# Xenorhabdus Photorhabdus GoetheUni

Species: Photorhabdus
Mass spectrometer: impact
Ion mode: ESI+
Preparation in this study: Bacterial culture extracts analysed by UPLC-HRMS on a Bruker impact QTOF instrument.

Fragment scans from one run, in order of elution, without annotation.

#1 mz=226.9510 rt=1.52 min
peak_mz <- c(225.124, 224.220, 224.139, 183.033, 159.991, 159.969, 158.965, 153.140, 139.057, 135.092, 113.030, 108.986, 108.926, 107.045, 104.023, 95.883)
i <- c(80, 62, 72, 89, 93, 64, 1000, 62, 43, 60, 45, 195, 45, 53, 132, 51)

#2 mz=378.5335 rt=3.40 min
peak_mz <- c(375.722, 375.196, 374.185, 319.174, 315.153, 315.104, 299.173, 288.163, 266.130, 261.123, 253.151, 244.163, 234.130, 233.128, 233.094, 227.105, 147.109, 136.075, 130.048, 129.100, 116.069, 110.070)
i <- c(335, 306, 480, 423, 278, 314, 452, 314, 294, 1000, 294, 541, 314, 436, 347, 278, 286, 314, 448, 423, 520, 460)

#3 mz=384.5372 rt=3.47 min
peak_mz <- c(363.177, 345.165, 315.154, 296.162, 266.124, 259.137, 251.126, 249.097, 244.164, 237.126, 235.118, 217.118, 208.110, 207.125, 199.106, 183.150, 167.082, 155.092, 129.101, 111.072, 110.070, 101.069)
i <- c(216, 91, 133, 71, 358, 194, 56, 142, 98, 104, 106, 166, 58, 82, 56, 58, 59, 343, 65, 92, 1000, 496)

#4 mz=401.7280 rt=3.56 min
peak_mz <- c(396.248, 304.170, 299.207, 281.198, 261.123, 244.129, 233.129, 227.102, 226.115, 197.127, 193.098, 183.148, 181.133, 155.117, 147.076, 143.117, 136.074, 130.049, 129.100, 119.049, 115.087, 110.069)
i <- c(127, 144, 285, 230, 200, 1000, 202, 274, 122, 115, 113, 99, 259, 138, 637, 137, 844, 373, 708, 162, 124, 457)

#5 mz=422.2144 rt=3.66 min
peak_mz <- c(422.216, 420.462, 418.735, 418.210, 416.224, 403.196, 380.174, 368.672, 363.171, 356.179, 350.192, 338.843, 315.135, 275.165, 226.155, 217.118, 199.108, 157.133, 150.025, 149.023, 127.146, 104.051)
i <- c(240, 135, 98, 96, 177, 172, 240, 96, 125, 165, 96, 179, 96, 180, 143, 277, 96, 103, 115, 1000, 432, 97)

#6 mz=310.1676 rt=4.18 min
peak_mz <- c(286.166, 245.168, 245.149, 245.128, 244.165, 226.155, 217.133, 147.112, 130.085, 129.101, 120.079, 106.047, 104.051)
i <- c(57, 128, 80, 114, 1000, 107, 228, 257, 104, 149, 111, 40, 778)

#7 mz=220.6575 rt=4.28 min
peak_mz <- c(217.105, 199.162, 198.146, 183.090, 171.981, 166.060, 165.055, 160.107, 160.077, 156.079, 150.059, 132.955, 132.053, 130.082, 128.137, 126.100, 121.064, 119.047, 116.006, 112.085, 105.044, 103.052)
i <- c(233, 212, 229, 250, 225, 208, 1000, 208, 208, 208, 195, 203, 250, 208, 220, 208, 826, 487, 250, 424, 263, 343)

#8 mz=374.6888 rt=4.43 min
peak_mz <- c(372.738, 372.237, 340.131, 286.206, 279.198, 245.168, 245.148, 245.129, 244.165, 233.095, 226.154, 217.133, 215.085, 188.071, 185.092, 167.081, 159.092, 147.112, 130.084, 129.101, 104.051, 102.054)
i <- c(189, 603, 69, 319, 193, 140, 112, 125, 1000, 337, 97, 224, 122, 144, 349, 689, 118, 183, 70, 100, 127, 73)

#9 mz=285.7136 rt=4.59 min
peak_mz <- c(285.713, 252.153, 251.150, 245.128, 224.158, 223.155, 211.144, 206.128, 183.150, 179.136, 178.135, 130.064, 120.080, 117.072, 116.069, 111.073, 110.069, 98.057, 95.059)
i <- c(110, 57, 312, 132, 99, 557, 57, 66, 80, 47, 232, 131, 122, 57, 646, 86, 1000, 42, 47)

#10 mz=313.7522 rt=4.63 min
peak_mz <- c(313.752, 301.260, 227.175, 220.168, 214.163, 213.160, 196.132, 188.176, 185.165, 171.150, 150.129, 143.088, 142.085, 115.093, 114.090)
i <- c(209, 142, 64, 79, 69, 586, 109, 300, 239, 65, 63, 75, 1000, 64, 956)

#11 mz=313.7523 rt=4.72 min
peak_mz <- c(313.751, 311.138, 301.259, 294.176, 238.122, 227.176, 213.159, 205.096, 196.131, 188.176, 185.164, 183.150, 142.085, 136.075, 129.101, 128.106, 120.079, 116.069, 114.090, 110.070, 107.048, 104.052)
i <- c(160, 262, 119, 118, 117, 108, 688, 102, 112, 320, 154, 171, 1000, 602, 184, 130, 880, 448, 802, 126, 151, 143)

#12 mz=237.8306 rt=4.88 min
peak_mz <- c(237.830, 235.097, 229.166, 225.170, 192.073, 191.072, 188.150, 179.103, 175.114, 159.093, 143.979, 140.082, 133.083, 132.080, 129.102, 126.098, 122.096, 120.079, 112.086, 105.068, 104.068, 95.083)
i <- c(836, 268, 218, 261, 250, 300, 254, 221, 268, 1000, 196, 225, 218, 775, 200, 232, 421, 357, 329, 682, 250, 200)

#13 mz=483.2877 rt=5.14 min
peak_mz <- c(483.287, 480.300, 479.297, 474.781, 474.282, 462.289, 461.287, 417.740, 316.186, 308.197, 216.142, 215.139, 211.144, 183.149)
i <- c(53, 46, 95, 41, 99, 68, 128, 63, 84, 52, 100, 1000, 111, 93)

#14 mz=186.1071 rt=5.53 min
peak_mz <- c(183.092, 170.061, 155.131, 140.107, 140.048, 135.947, 130.930, 128.937, 128.146, 128.070, 126.967, 118.940, 116.970, 116.924, 115.053, 112.075, 111.041, 101.928, 100.955, 100.941, 99.091, 97.967)
i <- c(388, 232, 196, 170, 170, 237, 210, 973, 161, 179, 428, 228, 201, 330, 612, 165, 295, 192, 196, 165, 183, 1000)

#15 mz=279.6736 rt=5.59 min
peak_mz <- c(276.229, 251.150, 251.084, 246.153, 224.075, 215.128, 212.107, 204.092, 201.046, 197.131, 195.113, 191.063, 174.113, 160.043, 150.082, 121.101, 120.080, 116.068, 111.079, 110.091, 103.052, 97.100)
i <- c(362, 622, 362, 425, 386, 472, 370, 472, 559, 575, 724, 378, 354, 354, 425, 488, 1000, 409, 457, 606, 606, 645)

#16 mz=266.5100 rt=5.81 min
peak_mz <- c(229.087, 228.185, 188.071, 183.082, 179.069, 170.060, 169.133, 159.091, 146.058, 142.063, 137.023, 132.080, 130.065, 124.111, 123.042, 118.064, 115.051, 112.086, 105.032, 99.090, 98.022, 95.047)
i <- c(70, 78, 170, 61, 104, 107, 61, 143, 126, 93, 83, 73, 269, 158, 241, 110, 85, 210, 1000, 129, 90, 60)

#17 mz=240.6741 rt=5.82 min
peak_mz <- c(223.075, 219.149, 198.066, 197.098, 196.086, 194.094, 187.126, 179.118, 173.130, 155.085, 145.960, 144.087, 125.067, 120.077, 117.089, 112.987, 111.107, 110.069, 105.068, 103.053, 98.059, 95.084)
i <- c(95, 91, 99, 80, 84, 95, 91, 67, 67, 75, 75, 76, 112, 360, 88, 71, 71, 78, 1000, 203, 215, 91)

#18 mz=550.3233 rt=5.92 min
peak_mz <- c(550.322, 436.263, 435.259, 408.268, 407.265, 327.211, 326.207, 323.179, 322.176, 239.139, 229.155, 225.124, 212.147, 211.144, 197.129, 184.152, 183.149, 116.069)
i <- c(45, 69, 257, 57, 236, 46, 313, 153, 1000, 110, 272, 52, 47, 445, 101, 56, 568, 388)

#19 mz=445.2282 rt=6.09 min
peak_mz <- c(445.231, 441.297, 436.725, 436.225, 399.204, 384.231, 383.229, 310.168, 286.176, 271.132, 263.139, 245.127, 244.165, 235.144, 230.159, 229.154, 229.086, 217.133, 155.080, 136.075, 116.070, 104.052)
i <- c(392, 283, 341, 720, 341, 190, 946, 329, 249, 396, 518, 423, 399, 846, 190, 1000, 339, 423, 316, 689, 314, 192)

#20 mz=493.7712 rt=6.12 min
peak_mz <- c(491.234, 490.231, 480.280, 399.201, 383.230, 379.697, 379.247, 365.217, 360.194, 337.223, 268.166, 263.139, 252.133, 245.128, 236.148, 235.144, 229.155, 217.133, 215.139, 183.149, 136.075, 116.069)
i <- c(107, 249, 64, 80, 95, 75, 76, 186, 67, 78, 45, 162, 46, 82, 50, 148, 229, 58, 48, 53, 197, 1000)

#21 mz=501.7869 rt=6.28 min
peak_mz <- c(501.787, 436.235, 408.191, 400.205, 399.203, 395.711, 384.232, 383.229, 376.222, 286.176, 261.124, 245.128, 230.157, 229.155, 217.134, 213.159, 186.168, 185.165, 183.149, 155.080, 136.075, 120.079)
i <- c(169, 63, 108, 56, 219, 67, 148, 854, 141, 204, 70, 184, 101, 1000, 164, 532, 79, 547, 56, 111, 395, 61)

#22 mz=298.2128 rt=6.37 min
peak_mz <- c(286.049, 285.040, 269.040, 268.036, 258.041, 257.245, 257.045, 256.137, 256.034, 241.047, 240.042, 228.042, 212.043, 186.146, 184.051, 155.060, 144.053, 142.120, 140.137, 128.059, 105.033, 98.983)
i <- c(337, 130, 196, 1000, 65, 70, 366, 62, 177, 142, 723, 249, 115, 108, 237, 68, 67, 58, 72, 60, 76, 340)

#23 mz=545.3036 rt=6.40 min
peak_mz <- c(545.304, 530.297, 463.255, 435.259, 399.202, 384.232, 383.229, 301.195, 300.192, 286.175, 263.138, 245.128, 235.144, 230.158, 229.154, 217.133, 202.125, 201.123, 173.128, 155.081, 136.074, 116.070)
i <- c(165, 98, 238, 93, 119, 176, 1000, 120, 770, 200, 105, 96, 77, 79, 955, 107, 78, 732, 488, 84, 137, 149)

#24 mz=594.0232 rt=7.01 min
peak_mz <- c(594.022, 581.010, 580.009, 578.999, 551.006, 363.000, 360.189, 326.207, 311.127, 309.109, 307.022, 271.134, 269.041, 263.139, 244.130, 230.113, 229.155, 229.084, 211.182, 120.079, 116.069, 105.032)
i <- c(1000, 180, 425, 105, 66, 125, 223, 65, 73, 169, 81, 136, 67, 191, 83, 118, 159, 71, 75, 68, 126, 72)

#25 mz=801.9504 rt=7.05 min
peak_mz <- c(638.355, 619.342, 537.303, 517.325, 452.196, 409.241, 362.203, 361.195, 360.192, 337.225, 308.199, 271.136, 263.140, 244.127, 230.160, 230.111, 229.155, 213.125, 211.143, 197.128, 169.134, 126.090)
i <- c(98, 44, 60, 44, 53, 69, 49, 219, 1000, 57, 49, 60, 280, 70, 65, 173, 122, 43, 56, 83, 49, 42)

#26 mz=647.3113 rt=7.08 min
peak_mz <- c(647.313, 638.810, 638.311, 512.753, 512.249, 271.133, 231.116, 230.114, 229.085, 213.088)
i <- c(292, 79, 76, 118, 170, 199, 100, 1000, 155, 49)

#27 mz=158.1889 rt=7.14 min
peak_mz <- c(155.059, 145.062, 144.079, 129.066, 128.060, 127.052, 126.044, 117.068, 116.057, 115.053, 103.053, 102.044)
i <- c(286, 78, 79, 169, 1000, 152, 65, 162, 50, 278, 54, 141)

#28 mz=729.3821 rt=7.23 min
peak_mz <- c(729.386, 712.379, 711.378, 460.264, 459.261, 421.248, 361.195, 360.192, 342.206, 325.200, 324.196, 271.132, 264.143, 263.139, 229.086, 197.128, 169.133, 126.053, 98.058)
i <- c(297, 43, 88, 80, 316, 63, 216, 1000, 117, 43, 223, 122, 50, 418, 106, 330, 202, 87, 65)

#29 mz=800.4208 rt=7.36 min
peak_mz <- c(800.424, 783.417, 782.412, 554.263, 531.301, 530.296, 408.199, 407.197, 383.228, 379.202, 376.224, 310.144, 302.148, 286.176, 282.147, 245.129, 230.157, 229.155, 217.133, 155.081, 127.085, 120.080)
i <- c(477, 126, 329, 183, 127, 278, 63, 153, 123, 257, 48, 64, 85, 77, 143, 98, 120, 1000, 56, 324, 105, 85)

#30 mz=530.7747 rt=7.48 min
peak_mz <- c(530.772, 508.272, 465.727, 465.228, 408.195, 388.191, 383.227, 286.176, 286.125, 285.123, 272.137, 271.133, 245.129, 230.157, 229.155, 229.086, 183.150, 174.090, 158.069, 157.064, 155.081, 136.075)
i <- c(219, 79, 90, 114, 80, 75, 183, 104, 120, 421, 99, 255, 99, 132, 1000, 216, 64, 155, 103, 693, 80, 86)

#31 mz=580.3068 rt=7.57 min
peak_mz <- c(580.307, 515.260, 399.203, 384.232, 383.228, 360.191, 342.205, 337.222, 286.176, 272.138, 271.133, 263.140, 245.128, 235.144, 230.159, 229.154, 229.085, 217.134, 183.148, 155.081, 133.084, 105.032)
i <- c(148, 54, 202, 111, 620, 79, 55, 61, 109, 78, 400, 113, 157, 108, 137, 1000, 236, 131, 59, 71, 73, 60)

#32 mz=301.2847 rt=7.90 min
peak_mz <- c(287.050, 286.047, 269.041, 268.036, 258.051, 257.044, 256.037, 243.028, 241.046, 240.041, 239.032, 226.027, 215.034, 212.047, 184.051)
i <- c(156, 1000, 107, 497, 106, 213, 126, 117, 61, 285, 72, 41, 48, 272, 130)

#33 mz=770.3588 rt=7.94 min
peak_mz <- c(751.415, 566.995, 565.994, 525.345, 475.013, 469.332, 409.306, 367.230, 344.178, 307.085, 269.188, 245.132, 245.116, 230.111, 229.155, 227.096, 211.140, 177.113, 155.080, 146.091, 133.086, 127.071)
i <- c(219, 302, 1000, 311, 219, 500, 298, 231, 227, 219, 227, 240, 248, 256, 466, 227, 256, 555, 273, 248, 319, 370)

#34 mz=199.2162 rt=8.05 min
peak_mz <- c(199.217, 183.080, 165.069, 155.084, 155.058, 154.077, 153.068, 143.084, 142.078, 141.068, 130.966, 130.071, 129.068, 128.948, 128.062, 124.966, 117.932, 117.068, 116.059, 115.052, 113.960, 97.063)
i <- c(1000, 59, 54, 328, 53, 104, 165, 189, 47, 58, 37, 44, 155, 84, 341, 58, 60, 142, 39, 234, 39, 50)

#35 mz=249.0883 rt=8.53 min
peak_mz <- c(239.106, 221.095, 213.091, 212.083, 202.078, 195.081, 181.065, 178.077, 177.070, 176.063, 167.086, 166.079, 165.070, 155.059, 154.073, 152.061, 143.082, 135.044, 120.079, 109.100, 107.050, 98.058)
i <- c(1000, 330, 659, 200, 256, 285, 270, 455, 349, 125, 360, 164, 418, 160, 152, 488, 127, 555, 370, 125, 297, 150)

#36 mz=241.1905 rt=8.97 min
peak_mz <- c(241.193, 228.110, 217.137, 196.174, 169.102, 167.162, 166.155, 163.062, 155.083, 154.074, 144.081, 130.966, 130.118, 120.078, 106.070, 105.069, 103.052, 102.092, 101.068, 99.039, 98.058, 96.086)
i <- c(224, 112, 109, 203, 441, 126, 112, 144, 144, 224, 159, 244, 115, 129, 141, 1000, 129, 109, 162, 135, 106, 147)

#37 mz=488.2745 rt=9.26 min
peak_mz <- c(488.274, 362.134, 349.158, 348.155, 282.165, 265.161, 264.157, 248.111, 247.108, 242.175, 133.084, 120.965)
i <- c(965, 112, 52, 117, 94, 131, 1000, 50, 217, 52, 66, 44)

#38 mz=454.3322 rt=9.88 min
peak_mz <- c(454.333, 438.325, 437.324, 436.321, 434.306, 282.151, 280.133, 261.239, 260.238, 242.174, 184.203)
i <- c(459, 69, 262, 1000, 93, 71, 44, 55, 305, 43, 48)

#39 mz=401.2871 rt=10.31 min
peak_mz <- c(401.288, 397.290, 297.298, 296.295)
i <- c(120, 47, 214, 1000)

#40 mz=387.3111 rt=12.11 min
peak_mz <- c(385.179, 347.255, 313.277, 297.276, 286.145, 281.251, 277.152, 239.235, 218.924, 213.127, 192.941, 185.888, 184.889, 172.104, 149.023, 136.977, 131.071, 111.115, 109.098, 107.966, 96.086, 95.083)
i <- c(213, 240, 196, 880, 227, 218, 173, 276, 173, 244, 249, 333, 431, 249, 409, 222, 262, 178, 1000, 227, 484, 267)

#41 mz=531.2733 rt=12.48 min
peak_mz <- c(263.127, 141.113, 133.064, 120.087, 119.084)
i <- c(67, 122, 116, 125, 1000)

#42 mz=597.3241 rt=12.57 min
peak_mz <- c(270.279, 133.063, 120.087, 119.084)
i <- c(135, 53, 186, 1000)

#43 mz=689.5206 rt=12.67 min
peak_mz <- c(541.314, 525.384, 524.884, 524.380, 523.388, 479.253, 407.244, 360.744, 360.244, 359.746, 359.244, 356.272, 355.272, 354.270, 353.266, 335.294, 331.284, 313.275, 295.118, 239.239, 226.951, 158.964)
i <- c(110, 108, 55, 130, 65, 62, 55, 124, 221, 131, 275, 57, 669, 1000, 571, 96, 49, 86, 155, 69, 198, 51)

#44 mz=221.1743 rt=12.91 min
peak_mz <- c(165.949, 161.973, 156.092, 155.976, 149.023, 141.934, 137.964, 126.965, 124.942, 123.079, 119.084, 119.048, 118.045, 115.962, 114.947, 113.938, 108.079, 107.081, 105.067, 97.935, 96.935, 95.084)
i <- c(190, 180, 200, 210, 195, 275, 740, 300, 170, 205, 170, 170, 180, 215, 210, 305, 205, 270, 175, 375, 1000, 540)

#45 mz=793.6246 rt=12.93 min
peak_mz <- c(441.301, 409.315, 408.308, 406.290, 267.175, 266.171, 265.964, 251.179, 250.178, 249.166, 248.163, 226.951, 222.178, 221.175, 220.167, 206.150, 178.119, 175.952, 158.964, 129.988, 123.062, 107.966)
i <- c(84, 78, 515, 215, 77, 284, 82, 93, 992, 65, 52, 163, 61, 1000, 57, 127, 101, 74, 88, 79, 54, 55)

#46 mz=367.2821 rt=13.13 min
peak_mz <- c(367.280, 365.302, 365.136, 348.326, 335.288, 328.280, 327.286, 309.231, 286.007, 277.020, 252.875, 196.001, 195.124, 184.887, 172.139, 156.048, 151.094, 128.068, 119.068, 109.103, 97.063, 97.028)
i <- c(364, 1000, 74, 70, 52, 59, 50, 49, 75, 61, 62, 59, 55, 141, 47, 50, 138, 69, 53, 83, 50, 47)

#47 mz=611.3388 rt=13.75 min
peak_mz <- c(611.346, 609.463, 609.341, 608.487, 475.170, 463.301, 415.259, 329.242, 283.262, 270.980, 252.878, 242.813, 226.954, 184.887, 183.173, 177.115, 153.124, 147.063, 144.078, 133.085, 129.986, 119.084)
i <- c(120, 72, 1000, 66, 64, 59, 128, 65, 87, 66, 109, 98, 90, 112, 105, 107, 57, 65, 67, 371, 65, 76)

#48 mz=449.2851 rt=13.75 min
peak_mz <- c(447.287, 403.275, 382.332, 382.302, 381.295, 327.166, 311.825, 241.853, 239.151, 226.956, 184.889, 177.044, 158.964, 133.084, 109.100, 107.964, 99.117)
i <- c(52, 71, 52, 300, 1000, 45, 46, 40, 77, 108, 65, 43, 118, 128, 55, 61, 45)

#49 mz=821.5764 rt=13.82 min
peak_mz <- c(723.502, 722.498, 682.478, 681.471, 679.458, 142.115, 141.113, 133.063, 120.087, 119.084, 112.086, 98.069)
i <- c(78, 169, 67, 174, 66, 75, 1000, 41, 46, 611, 288, 61)

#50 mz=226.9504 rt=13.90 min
peak_mz <- c(225.148, 224.240, 184.887, 183.070, 161.970, 159.947, 145.958, 141.933, 137.964, 127.971, 124.943, 121.065, 116.970, 114.946, 114.090, 109.967, 103.050, 102.046, 98.941, 97.941, 96.935, 96.079)
i <- c(137, 221, 274, 137, 186, 181, 147, 314, 466, 147, 201, 142, 201, 520, 177, 373, 152, 172, 152, 186, 1000, 181)

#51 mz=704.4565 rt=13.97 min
peak_mz <- c(704.457, 683.478, 226.951, 135.079, 129.054, 121.090, 120.087, 119.084)
i <- c(1000, 43, 43, 23, 25, 23, 178, 387)

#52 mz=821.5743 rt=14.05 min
peak_mz <- c(723.504, 722.499, 682.476, 681.471, 146.095, 142.115, 141.112, 120.087, 119.084, 112.085, 98.070)
i <- c(77, 160, 73, 160, 45, 64, 1000, 44, 522, 326, 42)

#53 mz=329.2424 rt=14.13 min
peak_mz <- c(329.241, 326.377, 303.288, 287.211, 285.282, 226.257, 167.151, 165.127, 143.027, 136.876, 136.123, 129.993, 127.075, 123.118, 123.091, 119.006, 109.099, 106.946, 99.114, 97.100, 97.061, 95.083)
i <- c(1000, 351, 202, 292, 213, 255, 207, 197, 186, 277, 245, 298, 181, 207, 255, 245, 207, 202, 234, 282, 202, 362)

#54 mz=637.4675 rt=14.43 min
peak_mz <- c(599.400, 498.904, 491.338, 430.913, 424.397, 423.392, 410.380, 409.378, 362.927, 357.264, 294.937, 265.959, 226.951, 211.205, 177.109, 158.965, 133.085, 119.084)
i <- c(50, 41, 73, 240, 55, 156, 155, 339, 378, 42, 62, 55, 1000, 86, 43, 130, 43, 131)

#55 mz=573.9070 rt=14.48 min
peak_mz <- c(573.908, 571.435, 570.461, 563.416, 562.917, 531.301, 510.349, 371.226, 265.963, 265.164, 254.141, 249.137, 232.132, 226.951, 216.921, 205.107, 177.111, 166.090, 155.098, 133.085, 129.985, 117.090)
i <- c(728, 266, 344, 441, 293, 197, 192, 350, 381, 303, 212, 194, 207, 443, 339, 272, 836, 350, 204, 1000, 294, 219)

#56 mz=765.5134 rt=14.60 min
peak_mz <- c(667.438, 666.436, 626.414, 625.408, 623.393, 226.951, 142.115, 141.112, 119.084, 112.085, 98.069)
i <- c(54, 151, 65, 142, 45, 65, 67, 1000, 401, 255, 42)

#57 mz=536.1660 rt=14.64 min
peak_mz <- c(503.108, 415.037, 359.028, 344.980, 341.018, 326.967, 301.058, 300.062, 299.063, 283.048, 282.051, 281.051, 265.960, 239.094, 226.952, 223.063, 221.085, 197.975, 158.964, 149.044, 147.064, 129.986)
i <- c(252, 376, 119, 130, 135, 111, 148, 219, 716, 112, 241, 1000, 246, 125, 153, 206, 170, 114, 145, 410, 464, 281)

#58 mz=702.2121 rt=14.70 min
peak_mz <- c(445.118, 430.913, 429.089, 372.103, 371.102, 362.927, 359.027, 356.070, 355.070, 342.017, 341.016, 299.062, 297.082, 285.010, 281.052, 267.000, 226.951, 225.044, 223.063, 158.964, 129.987, 119.084)
i <- c(144, 168, 202, 159, 483, 185, 238, 257, 1000, 138, 212, 219, 198, 201, 311, 131, 966, 146, 572, 178, 228, 431)

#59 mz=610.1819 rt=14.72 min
peak_mz <- c(489.054, 418.995, 415.037, 400.984, 357.069, 356.069, 355.070, 299.062, 285.010, 283.264, 281.050, 268.000, 266.998, 265.962, 239.096, 226.952, 223.082, 222.085, 221.084, 149.044, 147.064, 133.084)
i <- c(72, 59, 85, 85, 223, 290, 1000, 188, 165, 208, 247, 65, 177, 82, 164, 109, 60, 80, 309, 118, 107, 58)

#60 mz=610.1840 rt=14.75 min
peak_mz <- c(610.184, 489.055, 418.993, 415.037, 400.986, 357.067, 356.071, 355.069, 299.061, 285.010, 283.262, 282.051, 281.051, 266.999, 265.963, 240.093, 239.095, 226.952, 222.087, 221.084, 149.044, 147.065)
i <- c(92, 48, 49, 103, 108, 214, 256, 1000, 173, 108, 159, 51, 236, 137, 53, 70, 154, 70, 59, 297, 148, 131)
